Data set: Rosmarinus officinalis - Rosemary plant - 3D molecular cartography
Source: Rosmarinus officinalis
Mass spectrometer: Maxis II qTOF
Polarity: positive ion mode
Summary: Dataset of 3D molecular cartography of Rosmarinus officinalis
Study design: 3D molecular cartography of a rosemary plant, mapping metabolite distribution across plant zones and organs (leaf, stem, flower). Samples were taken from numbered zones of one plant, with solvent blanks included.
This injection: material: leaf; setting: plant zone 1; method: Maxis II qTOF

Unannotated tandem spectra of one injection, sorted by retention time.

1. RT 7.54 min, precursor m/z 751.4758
strong (>30%): 751.472
medium (5-30%): 587.436
weak (<5%): 710.333 740.763 742.343 749.445

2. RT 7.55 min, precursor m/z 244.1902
strong (>30%): 226.171 244.187
medium (5-30%): 97.063 125.096 149.133 163.048 175.100 198.188 209.146 209.169

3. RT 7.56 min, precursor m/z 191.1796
strong (>30%): 191.177
medium (5-30%): 93.071 95.101 104.885 121.101 135.109 167.966 173.143

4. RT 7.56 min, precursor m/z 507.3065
strong (>30%): 309.190 355.189 507.314
medium (5-30%): 169.107 193.116 310.173 354.197 357.193 360.767 373.205 396.212 461.303

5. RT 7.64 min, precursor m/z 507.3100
strong (>30%): 355.181 356.180 357.186 373.201 411.246
medium (5-30%): 312.348

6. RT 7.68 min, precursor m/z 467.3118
strong (>30%): 242.285 293.190
medium (5-30%): 311.186

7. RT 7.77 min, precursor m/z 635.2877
strong (>30%): 575.274 635.289
medium (5-30%): 296.115 306.112 307.156 390.183 401.186 405.222 430.211 433.203 445.170 446.203 447.169 447.214 473.241 475.223 478.240 487.203 488.230 491.138 501.248 519.191 547.218 575.543 576.249 577.916
weak (<5%): 459.188 583.838

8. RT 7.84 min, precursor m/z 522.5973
strong (>30%): 522.603
medium (5-30%): 354.183

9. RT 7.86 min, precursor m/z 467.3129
strong (>30%): 243.134 299.201 299.243 351.177 421.316
medium (5-30%): 161.059 225.126 281.161

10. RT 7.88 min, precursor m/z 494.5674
strong (>30%): 494.562
medium (5-30%): 476.286

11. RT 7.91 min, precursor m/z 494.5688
strong (>30%): 494.562
medium (5-30%): 242.276

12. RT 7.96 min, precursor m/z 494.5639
strong (>30%): 494.565
medium (5-30%): 449.315
weak (<5%): 466.556

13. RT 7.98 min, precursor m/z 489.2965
strong (>30%): 353.172 489.291
medium (5-30%): 307.164 350.663 371.177
weak (<5%): 353.296 354.178 354.204 371.222 372.191

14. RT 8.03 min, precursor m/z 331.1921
strong (>30%): 191.106 215.109 285.183 331.195
medium (5-30%): 125.087 171.075 173.055 175.071 181.063 183.078 187.081 197.128 200.081 225.126 229.122 235.093 238.129 239.238 245.153 249.106 257.114 261.105 267.170 289.147 303.190
weak (<5%): 207.059 243.137 265.087

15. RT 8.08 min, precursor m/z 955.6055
strong (>30%): 353.172 489.292 490.296
medium (5-30%): 307.173 352.948 353.240 354.177 489.442 819.472 944.975 955.605
weak (<5%): 353.901 355.650 489.882

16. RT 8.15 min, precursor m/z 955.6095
strong (>30%): 353.173
medium (5-30%): 261.224 336.259 354.168 487.422 489.298 614.492 955.602
weak (<5%): 145.047

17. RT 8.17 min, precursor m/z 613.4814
strong (>30%): 261.265 613.474
medium (5-30%): 147.113 222.186 247.171 261.227 277.218 283.198 335.254 595.482
weak (<5%): 413.362

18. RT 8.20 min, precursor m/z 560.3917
strong (>30%): 560.394
medium (5-30%): 95.057 201.149 388.228 388.255 391.931

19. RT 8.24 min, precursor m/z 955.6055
strong (>30%): 353.171
medium (5-30%): 307.169 308.181 324.651 353.203 371.181 489.298 490.306
weak (<5%): 349.782 353.868 354.175 955.597

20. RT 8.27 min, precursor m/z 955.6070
strong (>30%): 353.172 354.177 371.177
medium (5-30%): 352.789 354.134 489.294

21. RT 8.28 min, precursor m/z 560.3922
strong (>30%): 560.391
medium (5-30%): 147.114 448.270 500.367
weak (<5%): 163.114 218.122 236.127 336.146 503.409

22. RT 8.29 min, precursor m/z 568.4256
strong (>30%): 476.367 568.425
medium (5-30%): 107.088 120.092 133.102 143.095 145.098 146.109 157.099 159.120 161.134 165.068 171.115 175.150 177.130 179.091 181.095 185.135 195.113 197.132 207.117 209.131 211.145 249.155 263.174 323.241 338.255 430.322

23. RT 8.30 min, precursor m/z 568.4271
strong (>30%): 476.359 568.423
medium (5-30%): 105.069 119.089 145.102 149.094 171.119 173.128 183.122 185.134 187.146 196.121 199.146 209.134 214.173 225.165 246.204 259.211 263.184 275.186 276.189 286.227 323.232 338.267 348.252 363.264 458.363 477.361

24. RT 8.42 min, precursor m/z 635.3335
strong (>30%): 307.161 635.338
medium (5-30%): 306.151 351.166 591.345 625.629

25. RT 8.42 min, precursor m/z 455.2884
strong (>30%): 455.290
medium (5-30%): 299.277

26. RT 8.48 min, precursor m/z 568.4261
strong (>30%): 568.431
medium (5-30%): 85.062 119.091 121.110 123.078 145.103 156.095 159.110 160.119 163.147 170.135 175.145 177.160 180.091 192.095 196.121 197.137 198.135 220.123 227.189 259.200 293.194 298.171 323.242 330.220 338.253 458.387 476.364

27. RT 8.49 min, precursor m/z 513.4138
strong (>30%): 513.413
medium (5-30%): 244.139 331.192

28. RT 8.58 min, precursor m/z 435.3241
strong (>30%): 187.069 435.320
medium (5-30%): 109.104 161.061 196.086 197.103 229.168 231.131 235.126 243.137 243.956 253.189 273.194 297.176 306.999 377.344 393.288 394.294
weak (<5%): 306.382

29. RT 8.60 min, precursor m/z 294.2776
strong (>30%): 294.278
medium (5-30%): 274.260
weak (<5%): 211.007

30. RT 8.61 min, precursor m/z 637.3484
strong (>30%): 353.172 637.353
medium (5-30%): 248.106 307.072 307.168 371.184 501.207 601.135
